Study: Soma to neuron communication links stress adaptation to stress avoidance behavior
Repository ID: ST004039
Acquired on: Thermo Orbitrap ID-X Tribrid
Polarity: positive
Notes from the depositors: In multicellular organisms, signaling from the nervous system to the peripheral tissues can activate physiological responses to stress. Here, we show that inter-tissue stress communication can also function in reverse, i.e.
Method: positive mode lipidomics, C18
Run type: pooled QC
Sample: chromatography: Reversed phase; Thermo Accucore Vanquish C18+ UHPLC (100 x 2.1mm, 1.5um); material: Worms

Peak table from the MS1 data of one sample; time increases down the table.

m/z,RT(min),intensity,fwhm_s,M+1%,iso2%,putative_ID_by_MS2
759.6369,15.07,1.4e7,9,47,12,SM 38:1;O2; C43H87N2O6P [M+H]+
754.5742,15.07,2.9e6,8,48,13,C43H80NO7P [M+H]+
786.6005,15.07,2.5e6,8,53,-,PC 36:2; C44H84NO8P [M+H]+
826.6316,15.10,9.3e6,9,52,16,C47H88NO8P [M+H]+
702.5433,15.12,2.1e6,8,47,9,C39H77NO7P+
791.6637,15.15,3.7e6,6,51,14,
752.5585,15.17,9.1e6,8,47,-,
720.5539,15.20,2.2e6,9,40,11,PE 34:0; C39H78NO8P [M+H]+
742.5745,15.22,5.0e6,8,50,11,C42H81NO7P+
772.6240,15.22,4.5e6,11,49,15,C44H87NO7P+
814.6315,15.27,8.8e6,11,54,14,PC 38:2; C46H88NO8P [M+H]+
730.5745,15.27,4.6e6,8,44,11,
789.6475,15.30,9.1e7,9,49,13,
758.5690,15.30,2.0e7,9,50,13,
762.6005,15.30,2.5e6,8,49,16,C42H84NO8P [M+H]+
732.5537,15.32,1.2e7,9,47,11,PE 35:1; C40H78NO8P [M+H]+
788.6160,15.35,3.4e7,11,48,13,PC 36:1; C44H86NO8P [M+H]+
846.6689,15.35,2.2e6,11,52,14,
704.5588,15.42,4.3e6,8,44,11,C39H78NO7P [M+H]+
728.5587,15.48,3.2e7,8,46,11,C41H79NO7P+
622.5405,15.50,1.8e6,8,41,9,DG 35:3; C38H68O5 [M+NH4]+
804.6557,15.53,3.2e6,6,51,14,C45H90NO10+
754.5743,15.53,2.6e6,8,49,-,C43H80NO7P [M+H]+
690.5431,15.55,3.4e6,8,40,10,C38H76NO7P [M+H]+
821.6740,15.55,2.2e6,9,51,14,C45H94N2O8P+
672.5561,15.73,6.0e6,8,48,12,DG 39:6; C42H70O5 [M+NH4]+
772.5848,15.75,2.6e6,8,50,12,C43H83NO8P+
1460.1418,15.75,2.2e6,6,91,40,
730.5743,15.78,4.1e7,8,45,11,
692.5589,15.81,2.2e6,8,44,10,C38H79NO7P+
746.5691,15.83,2.5e7,9,44,13,
742.5744,15.83,1.8e6,8,45,12,C42H81NO7P+
716.5587,15.86,1.1e7,9,46,-,C40H78NO7P [M+H]+
776.6160,15.86,6.2e6,9,53,14,
803.6633,15.86,3.5e6,8,52,-,
754.5741,15.88,1.2e7,8,46,12,C43H81NO7P+
786.6366,15.88,5.7e6,8,49,12,
814.6313,15.91,3.1e7,8,50,14,C46H88NO8P [M+H]+
872.6847,15.91,1.9e6,8,57,21,
773.6527,15.96,7.4e7,8,49,12,C44H90N2O6P+
795.6346,15.96,2.7e6,9,55,17,
636.5561,15.98,3.0e6,8,44,8,DG 36:3; C39H70O5 [M+NH4]+
714.6242,16.01,3.4e6,6,49,12,C42H84NO7+
744.5903,16.06,2.3e6,8,47,12,C42H83NO7P+
786.6448,16.11,2.4e7,6,52,15,C45H88NO9+
669.6026,16.11,1.1e7,6,45,11,C41H81O6+
714.6604,16.11,9.3e6,6,45,13,C43H88NO6+
718.5748,16.11,9.0e6,9,46,11,C40H81NO7P+
727.6556,16.11,4.9e6,6,47,11,
686.6292,16.11,4.3e6,6,46,10,C41H84NO6+
742.5745,16.11,3.6e6,15,43,-,C42H81NO7P+
772.6209,16.11,3.0e6,8,50,12,PC O-36:2; C44H86NO7P [M+H]+
768.6339,16.11,2.3e6,8,49,14,C45H85NO8 [M+H]+
803.6628,16.13,2.2e7,9,49,13,
864.6472,16.13,1.9e6,8,56,15,C50H90NO8P [M+H]+
716.5586,16.16,1.1e7,8,47,-,C40H79NO7P+
756.5899,16.16,5.2e6,8,46,12,C43H82NO7P [M+H]+
660.5561,16.21,1.9e7,6,45,11,DG 38:5; C41H70O5 [M+NH4]+
688.5874,16.21,3.9e6,8,49,12,
665.5115,16.21,2.5e6,8,48,-,
731.6060,16.24,3.0e6,8,45,10,C41H84N2O6P+
772.5848,16.26,4.8e6,12,48,13,C43H83NO8P+
734.5694,16.29,2.0e6,8,40,-,PE 35:0; C40H80NO8P [M+H]+
835.6895,16.34,8.0e6,9,51,15,C46H96N2O8P+
605.5843,16.34,5.3e6,6,37,8,
679.4306,16.34,2.3e6,6,49,-,
744.5898,16.36,2.9e7,6,46,11,C42H83NO7P+
828.6473,16.36,5.7e6,9,52,15,C47H91NO8P+
662.5720,16.36,1.8e6,8,44,10,
802.6314,16.39,1.2e7,8,51,14,C45H89NO8P+
774.6366,16.39,7.8e6,8,49,12,PC O-36:1; C44H88NO7P [M+H]+
718.5742,16.41,1.9e7,8,45,11,C40H81NO7P+
700.6084,16.52,2.5e7,6,47,11,C41H82NO7+
728.6397,16.52,1.2e7,6,47,13,C43H86NO7+
741.6349,16.52,4.5e6,6,47,10,
756.5898,16.52,3.5e6,8,46,14,C43H83NO7P+
705.5638,16.52,3.1e6,6,44,-,
770.6865,16.52,2.8e6,6,54,15,
558.5092,16.54,7.3e6,6,34,7,C33H68NO5+
775.6684,16.54,5.0e6,8,46,13,C44H91N2O6P [M+H]+
760.5848,16.54,2.5e6,9,45,13,PE 37:1; C42H82NO8P [M+H]+
1098.9848,16.54,2.3e6,6,71,-,
586.5406,16.54,2.1e6,6,34,-,
610.5768,16.57,9.8e6,8,45,7,C38H76NO4+
592.5663,16.57,4.7e6,6,42,7,
730.5743,16.59,1.1e8,8,45,11,
817.6790,16.59,1.2e7,9,51,-,
1460.1417,16.59,9.6e6,8,95,49,
752.5561,16.59,1.9e6,11,49,11,
525.4877,16.62,4.4e6,6,37,6,C33H65O4+
542.5143,16.62,2.9e6,6,33,-,C33H68NO4+
570.5457,16.62,2.4e6,6,38,-,
624.5562,16.64,3.6e6,8,45,8,DG 35:2; C38H70O5 [M+NH4]+
758.2214,16.64,2.2e6,8,68,51,
787.6684,16.69,1.2e7,9,50,14,
642.6030,16.69,1.1e7,6,44,10,C39H80NO5+
758.6059,16.72,3.0e6,6,53,13,C43H85NO7P+
760.5848,16.77,5.6e6,8,48,13,PE 37:1; C42H82NO8P [M+H]+
800.6610,16.79,4.9e6,8,54,15,C46H90NO9+
756.5902,16.79,3.4e6,8,51,-,C43H82NO7P [M+H]+
732.5900,16.82,8.4e7,9,45,11,
817.6788,16.82,4.8e7,8,51,14,
1464.1727,16.82,6.0e6,6,86,45,
816.6475,16.82,3.8e6,11,51,15,C46H90NO8P [M+H]+
790.6312,16.85,1.9e6,8,56,16,C44H89NO8P+
786.6006,16.92,2.4e6,8,48,13,C44H85NO8P+
832.6870,16.95,4.8e6,6,55,16,C47H93NO10 [M+H]+
600.5561,17.00,5.4e6,8,39,-,
849.7051,17.00,2.6e6,8,53,15,C47H98N2O8P+
718.5745,17.00,2.4e6,8,45,12,C40H80NO7P [M+H]+
572.5247,17.02,7.9e6,6,38,7,C34H70NO5+
758.6054,17.02,6.8e6,8,46,12,C43H85NO7P+
638.5717,17.02,5.8e6,8,43,9,DG 36:2; C39H72O5 [M+NH4]+
1127.0161,17.02,2.7e6,6,75,-,
1059.6473,17.10,2.8e6,8,77,27,
801.6842,17.10,2.3e6,9,50,-,
774.6004,17.15,5.3e6,8,47,13,C43H85NO8P+
814.6765,17.17,3.1e6,6,62,-,C47H92NO9+
720.5901,17.17,2.0e6,8,40,12,C40H83NO7P+
744.5898,17.20,1.3e7,8,50,-,C42H82NO7P [M+H]+
594.5820,17.20,4.5e6,6,43,7,
624.5923,17.23,5.6e7,6,44,8,C39H77NO4 [M+H]+
606.5818,17.23,2.3e7,6,43,10,
742.6552,17.23,1.3e7,6,52,13,C44H88NO7+
770.6865,17.23,5.9e6,8,50,14,
831.6946,17.23,4.8e6,9,54,-,
646.5743,17.23,3.6e6,9,42,12,
669.6503,17.23,2.5e6,6,41,10,
1248.1778,17.23,2.3e6,6,88,43,C78H155N2O8+
801.6841,17.33,8.0e6,9,54,14,
656.6188,17.33,3.5e6,6,47,11,C40H82NO5+
742.6919,17.35,9.2e6,6,52,13,C45H92NO6+
697.6339,17.35,7.2e6,6,50,14,C43H85O6+
714.6609,17.35,3.2e6,6,51,11,
755.6869,17.35,2.6e6,8,44,12,
740.6764,17.35,2.5e6,6,47,-,
712.6449,17.35,2.1e6,6,43,-,C43H86NO6+
794.6080,17.35,1.9e6,6,56,18,
814.6762,17.38,1.6e7,8,53,15,C47H92NO9+
774.6005,17.38,2.4e6,8,50,13,PE 38:1; C43H84NO8P [M+H]+
746.6059,17.40,9.0e6,8,49,13,C42H85NO7P+
744.5898,17.40,4.8e6,8,48,-,C42H83NO7P+
742.5981,17.40,1.9e6,6,49,-,
831.6944,17.43,8.6e6,8,54,15,
800.6162,17.48,2.9e6,6,51,14,C45H87NO8P+
638.6082,17.58,2.3e6,6,47,-,
863.7208,17.58,1.8e6,9,59,20,C48H100N2O8P+
746.6056,17.61,7.9e6,8,49,12,C42H85NO7P+
728.6398,17.68,2.4e6,6,46,-,C43H86NO7+
756.6709,17.68,2.3e6,8,47,-,
788.6161,17.71,3.1e6,8,51,13,PE 39:1; C44H86NO8P [M+H]+
828.6921,17.71,2.3e6,8,51,-,
758.6055,17.73,2.9e6,8,45,12,
608.5975,17.78,2.4e7,8,41,9,C39H78NO3+
638.6079,17.78,1.8e7,6,43,9,C40H80NO4+
620.5973,17.78,6.2e6,6,47,10,
590.5869,17.78,5.2e6,8,44,9,C39H76NO2+
630.5794,17.78,2.2e6,8,51,-,C39H77NNaO3+
652.5873,17.81,3.0e6,9,44,8,DG 37:2; C40H74O5 [M+NH4]+
670.6341,17.88,1.2e7,8,46,11,C41H83NO5 [M+H]+
598.5768,17.88,4.6e6,8,39,-,
553.5189,17.88,3.8e6,8,36,-,
570.5455,17.88,3.3e6,8,39,-,C35H72NO4+
828.6920,17.91,3.7e6,6,59,16,C48H94NO9+
788.6161,17.91,3.2e6,8,51,13,PE 39:1; C44H86NO8P [M+H]+
760.6212,17.91,1.8e6,8,45,15,C43H87NO7P+
845.7098,17.96,4.8e6,9,56,16,
808.6234,18.04,5.2e6,6,60,19,
706.5978,18.09,2.5e6,8,49,-,
652.6236,18.11,8.9e6,6,44,-,C41H82NO4+
634.6132,18.11,2.7e6,6,47,11,C41H79NO3 [M+H]+
744.5922,18.16,1.2e7,6,52,15,
772.6235,18.16,4.6e6,6,55,15,
610.6131,18.19,5.0e6,8,44,11,C39H79NO3 [M+H]+
770.6865,18.19,3.6e6,6,52,14,
802.6317,18.19,3.0e6,8,48,14,PE 40:1; C45H88NO8P [M+H]+
668.5822,18.21,3.3e6,8,39,8,C40H78NO6+
647.4585,18.27,1.1e8,6,46,11,
652.6235,18.29,4.6e7,6,44,10,C41H81NO4 [M+H]+
634.6131,18.29,1.5e7,6,43,9,
622.6133,18.29,5.1e6,6,41,10,
739.7284,18.29,3.3e6,6,47,15,
674.6054,18.29,3.1e6,8,48,9,
697.6813,18.29,2.1e6,8,52,-,
1304.2404,18.29,1.8e6,6,90,-,C82H163N2O8+
770.7232,18.32,2.1e6,6,53,13,
684.6496,18.37,4.2e6,6,43,12,C42H85NO5 [M+H]+
720.6134,18.37,2.9e6,8,50,-,C44H82NO6+
842.7074,18.37,2.3e6,6,56,-,C49H96NO9+
814.6704,18.57,9.7e6,6,61,20,
694.5977,18.57,9.5e6,6,45,11,C42H76O6 [M+NH4]+
666.6394,18.57,7.1e6,6,48,10,C42H84NO4+
648.6288,18.57,2.2e6,6,42,-,
636.6289,18.57,2.1e6,6,48,-,C41H81NO3 [M+H]+
722.6294,18.60,3.2e6,6,48,14,
666.6392,18.75,1.2e7,6,46,10,
636.6287,18.75,8.9e6,6,46,10,
648.6287,18.75,3.4e6,6,49,11,C42H81NO3 [M+H]+
698.6653,18.80,4.4e6,6,47,12,
708.6132,18.82,7.0e6,8,47,11,C43H82NO6+
736.6449,18.82,3.7e6,8,51,14,
698.6445,18.87,2.6e6,6,44,-,
626.6081,18.90,2.1e6,6,42,-,
598.5768,18.90,2.0e6,6,41,-,
680.6549,19.00,2.8e6,8,49,-,C43H86NO4+
962.7232,19.03,4.3e6,6,75,28,TG 60:15; C63H92O6 [M+NH4]+
780.6284,19.05,8.0e6,6,59,18,
722.6289,19.05,5.9e6,8,49,-,C44H80O6 [M+NH4]+
750.6604,19.05,2.0e6,6,51,14,
638.6443,19.08,2.9e6,6,47,-,C41H83NO3 [M+H]+
696.6132,19.10,3.5e6,6,44,13,
680.6545,19.15,7.2e6,6,48,9,
662.6442,19.15,2.0e6,6,45,-,C43H83NO3 [M+H]+
650.6444,19.15,1.8e6,8,40,-,
722.6291,19.23,3.5e6,9,50,13,TG 41:2; C44H80O6 [M+NH4]+
750.6602,19.25,1.8e6,8,55,-,
938.7227,19.28,1.9e6,8,71,26,TG 58:13; C61H92O6 [M+NH4]+
748.6446,19.31,4.2e6,8,52,-,TG 43:3; C46H82O6 [M+NH4]+
714.6392,19.33,6.2e6,8,53,13,C46H84NO4+
742.6707,19.33,3.2e6,8,55,-,
964.7389,19.36,2.6e6,6,76,-,
694.6706,19.38,2.6e6,6,47,-,C44H88NO4+
900.7069,19.43,2.6e6,6,66,21,
812.6548,19.46,8.1e7,6,57,18,
840.6858,19.46,1.8e7,8,61,20,
882.7331,19.46,4.0e6,6,67,28,
817.6102,19.46,3.9e6,8,62,17,
853.6811,19.46,3.8e6,8,54,18,
838.6701,19.46,3.8e6,6,67,-,
795.6285,19.46,3.6e6,6,62,24,
748.6446,19.56,2.5e6,8,56,-,C46H86NO6+
736.6447,19.58,6.1e6,9,49,-,
888.7071,19.58,3.1e6,6,72,-,C57H94NO6+
914.7228,19.61,2.6e6,8,65,-,TG 56:11; C59H92O6 [M+NH4]+
690.6393,19.61,2.2e6,8,52,-,C44H84NO4+
764.6766,19.61,2.2e6,9,51,16,C47H90NO6+
724.6448,19.64,3.0e6,8,49,14,TG 41:1; C44H82O6 [M+NH4]+
940.7387,19.69,6.7e6,6,65,22,TG 58:12; C61H94O6 [M+NH4]+
676.6599,19.69,4.9e6,8,52,-,C44H86NO3+
704.6914,19.69,2.7e6,5,57,-,
746.7383,19.69,2.5e6,6,62,17,
762.6600,19.74,1.3e7,8,51,-,TG 44:3; C47H84O6 [M+NH4]+
790.6920,19.74,3.8e6,6,55,15,
902.7226,19.79,9.6e6,8,65,23,TG 55:10; C58H92O6 [M+NH4]+
966.7543,19.79,2.5e6,6,67,-,TG 60:13; C63H96O6 [M+NH4]+
788.6759,19.84,2.7e6,14,53,-,C49H90NO6+
890.7228,19.84,2.3e6,15,61,-,
678.6392,19.84,2.3e6,8,48,11,C43H84NO4+
750.6600,19.86,1.2e7,8,51,13,C46H88NO6+
777.6792,19.91,7.7e6,8,44,-,
916.7383,19.91,4.5e6,11,67,-,
826.6916,19.91,2.0e6,8,57,-,C52H88O6 [M+NH4]+
852.7071,19.94,4.2e6,8,62,-,TG 51:7; C54H90O6 [M+NH4]+
928.7382,19.96,2.4e7,6,68,25,TG 57:11; C60H94O6 [M+NH4]+
956.7699,19.96,3.9e6,6,73,25,
742.6708,19.96,2.9e6,5,46,14,
666.6396,19.96,2.6e6,6,44,-,C42H84NO4+
878.7227,19.99,6.8e6,9,62,-,
802.6916,19.99,5.1e6,15,54,-,TG 47:4; C50H88O6 [M+NH4]+
738.6605,19.99,3.3e6,8,48,14,
814.6916,19.99,3.1e6,17,62,-,C51H92NO6+
764.6757,20.01,1.3e7,8,52,14,
664.6600,20.01,2.8e6,9,47,10,
734.7383,20.01,2.1e6,9,53,14,
692.6546,20.04,1.5e7,6,52,-,C44H86NO4+
840.7069,20.04,5.9e6,11,56,-,C53H90O6 [M+NH4]+
762.7330,20.04,5.7e6,6,53,16,
720.6863,20.04,5.1e6,6,56,15,
776.7485,20.04,2.5e6,6,59,21,
675.6282,20.04,2.4e6,6,51,-,C44H83O4+
970.7847,20.07,3.3e6,8,66,23,
942.7541,20.09,1.9e7,8,70,27,TG 58:11; C61H96O6 [M+NH4]+
776.6757,20.09,1.8e7,6,54,-,TG 45:3; C48H86O6 [M+NH4]+
866.7226,20.09,7.7e6,9,62,-,TG 52:7; C55H92O6 [M+NH4]+
916.7382,20.09,6.5e6,6,60,-,
846.7542,20.09,2.4e6,6,51,-,
904.7382,20.12,1.2e7,9,64,-,TG 55:9; C58H94O6 [M+NH4]+
892.7383,20.12,6.7e6,14,64,-,C57H98NO6+
678.6755,20.14,1.1e7,6,51,12,C44H88NO3+
748.7536,20.14,8.2e6,6,52,17,
752.6758,20.14,6.4e6,8,48,14,
762.7693,20.14,4.7e6,6,58,-,
706.7070,20.14,4.5e6,6,48,-,
661.6492,20.14,2.8e6,6,61,-,
854.7226,20.17,1.1e7,8,59,-,TG 51:6; C54H92O6 [M+NH4]+
828.7072,20.17,6.8e6,14,58,-,TG 49:5; C52H90O6 [M+NH4]+
918.7537,20.19,1.0e7,11,66,-,
818.7232,20.19,8.1e6,8,62,-,
704.6912,20.19,3.7e6,6,43,-,C46H90NO3+
774.7694,20.19,2.5e6,6,-,-,
790.6912,20.22,3.6e7,6,55,-,TG 46:3; C49H88O6 [M+NH4]+
930.7537,20.22,1.0e7,11,70,-,TG 57:10; C60H96O6 [M+NH4]+
860.7698,20.22,3.2e6,8,63,-,
816.7071,20.24,1.2e7,11,58,-,TG 48:4; C51H90O6 [M+NH4]+
740.6760,20.24,2.2e6,8,48,-,
944.7696,20.27,8.5e6,11,73,-,TG 58:10; C61H98O6 [M+NH4]+
842.7225,20.29,1.5e7,12,59,-,TG 50:5; C53H92O6 [M+NH4]+
680.6547,20.29,9.7e6,8,51,11,C43H86NO4+
750.7329,20.29,6.0e6,6,52,15,
663.6283,20.29,3.7e6,6,49,15,
708.6865,20.29,3.6e6,8,54,13,
706.6705,20.29,2.8e6,6,50,-,
778.6913,20.32,2.1e7,8,53,15,TG 45:2; C48H88O6 [M+NH4]+
880.7382,20.32,2.0e7,12,62,-,TG 53:7; C56H94O6 [M+NH4]+
848.7697,20.32,2.6e6,8,57,-,
830.7227,20.35,1.7e7,12,56,-,
956.7695,20.35,1.2e7,6,67,-,
906.7536,20.37,3.4e7,8,66,-,TG 55:8; C58H96O6 [M+NH4]+
935.7873,20.37,3.3e6,6,33,-,
694.6702,20.40,2.9e7,6,52,-,C44H88NO4+
764.7485,20.40,1.5e7,6,55,16,
766.6914,20.40,1.1e7,6,54,13,C47H92NO6+
722.7020,20.40,8.8e6,6,54,-,
677.6437,20.40,8.4e6,6,42,-,C44H85O4+
778.7643,20.40,8.3e6,6,60,-,
735.6968,20.40,2.2e6,6,-,-,
868.7380,20.42,3.8e7,8,67,-,
792.7071,20.42,2.6e7,14,53,-,
720.6862,20.42,5.6e6,8,49,-,C46H90NO4+
692.6911,20.42,3.7e6,8,50,-,C45H90NO3+
862.7852,20.42,3.0e6,20,67,-,
996.8347,20.42,1.9e6,6,61,-,
920.7693,20.45,2.8e7,6,65,-,TG 56:8; C59H98O6 [M+NH4]+
856.7382,20.45,1.6e7,15,58,-,TG 51:5; C54H94O6 [M+NH4]+
932.7693,20.45,1.1e7,11,66,-,
762.7692,20.45,4.0e6,6,60,18,
790.7645,20.45,2.9e6,6,53,-,
804.7070,20.47,3.5e7,8,55,-,TG 47:3; C50H90O6 [M+NH4]+
874.7851,20.47,4.7e6,6,68,-,
882.7536,20.50,5.0e7,8,63,-,TG 53:6; C56H96O6 [M+NH4]+
780.7071,20.50,2.3e7,6,55,17,C48H94NO6+
946.7852,20.50,9.1e6,6,69,-,
958.7853,20.50,4.6e6,9,68,-,C62H104NO6+
952.8325,20.50,4.2e6,9,74,-,
478.3889,20.50,4.1e6,81,30,-,C29H52NO4+
850.7852,20.50,4.1e6,6,67,-,
754.6914,20.50,2.3e6,6,53,-,C46H92NO6+
776.7851,20.52,5.2e6,11,58,17,
706.7068,20.52,4.9e6,6,-,-,C46H92NO3+
966.8476,20.52,3.2e6,8,-,-,
818.7225,20.55,7.5e7,6,55,-,
894.7536,20.55,3.8e7,9,65,-,
844.7381,20.55,3.3e7,11,61,-,TG 50:4; C53H94O6 [M+NH4]+
888.8008,20.55,9.4e6,11,61,-,C56H106NO6+
914.8165,20.55,3.2e6,14,69,-,
964.8321,20.55,2.4e6,6,71,-,
768.7071,20.60,6.4e6,6,47,14,
908.7692,20.63,5.9e7,8,66,-,
806.7227,20.63,5.6e7,6,55,-,
832.7383,20.63,5.6e7,14,59,-,TG 49:3; C52H94O6 [M+NH4]+
876.8010,20.63,9.1e6,11,69,-,
928.8319,20.63,4.7e6,14,74,-,
978.8479,20.63,3.7e6,11,74,-,
858.7538,20.65,4.8e7,11,60,-,TG 51:4; C54H96O6 [M+NH4]+
870.7538,20.65,3.1e7,12,61,-,TG 52:5; C55H96O6 [M+NH4]+
934.7850,20.65,1.6e7,8,69,-,TG 57:8; C60H100O6 [M+NH4]+
708.6862,20.65,9.2e6,6,45,12,
778.7645,20.65,7.4e6,6,53,17,
992.8636,20.65,3.1e6,9,74,-,
940.8325,20.65,2.8e6,17,69,-,
691.6594,20.65,2.8e6,6,46,-,
736.7181,20.65,2.6e6,6,59,-,
922.7849,20.68,3.1e7,8,72,-,
782.7231,20.68,9.6e6,5,52,16,
852.8012,20.68,2.3e6,6,58,21,
1006.8787,20.68,1.8e6,17,68,-,
820.7383,20.70,7.9e7,8,57,17,TG 48:2; C51H94O6 [M+NH4]+
884.7694,20.70,4.4e7,9,62,-,
794.7227,20.70,3.6e7,6,52,16,
890.8165,20.70,1.3e7,12,61,-,C56H108NO6+
864.8011,20.70,7.5e6,8,56,24,
954.8480,20.70,5.2e6,11,70,-,C61H112NO6+
792.7801,20.70,4.9e6,9,63,19,
948.8009,20.70,4.6e6,11,67,-,C61H106NO6+
950.8162,20.70,3.4e6,8,70,-,
960.8009,20.70,3.3e6,6,64,-,C62H106NO6+
967.8514,20.70,2.4e6,20,-,-,
896.7692,20.73,4.0e7,8,62,-,
722.7017,20.73,5.4e6,6,57,-,
806.7956,20.73,2.7e6,6,-,-,
750.7329,20.73,1.9e6,6,-,-,
916.8319,20.75,1.6e7,11,73,-,
902.8165,20.75,9.4e6,18,60,-,
968.8635,20.75,4.8e6,15,64,-,
980.8635,20.75,3.7e6,9,78,-,
808.7384,20.78,7.8e7,6,54,16,
910.7848,20.78,3.1e7,8,64,-,TG 55:6; C58H100O6 [M+NH4]+
898.7845,20.78,2.7e7,14,60,-,TG 54:5; C57H100O6 [M+NH4]+
878.8165,20.78,1.6e7,6,63,22,
892.8319,20.78,1.3e7,11,65,21,
994.8788,20.78,2.7e6,9,71,-,
838.7768,20.78,1.9e6,6,-,-,
846.7535,20.80,1.0e8,11,57,-,TG 50:3; C53H96O6 [M+NH4]+
924.7987,20.80,1.1e7,21,71,-,TG 56:6; C59H102O6 [M+NH4]+
872.7693,20.83,7.8e7,9,62,-,
942.8480,20.83,7.6e6,15,69,-,
822.7544,20.86,3.5e7,11,56,16,
936.8004,20.86,1.8e7,8,72,-,C60H106NO6+
964.8314,20.86,1.9e6,8,55,-,
834.7540,20.88,1.8e8,6,56,16,TG 49:2; C52H96O6 [M+NH4]+
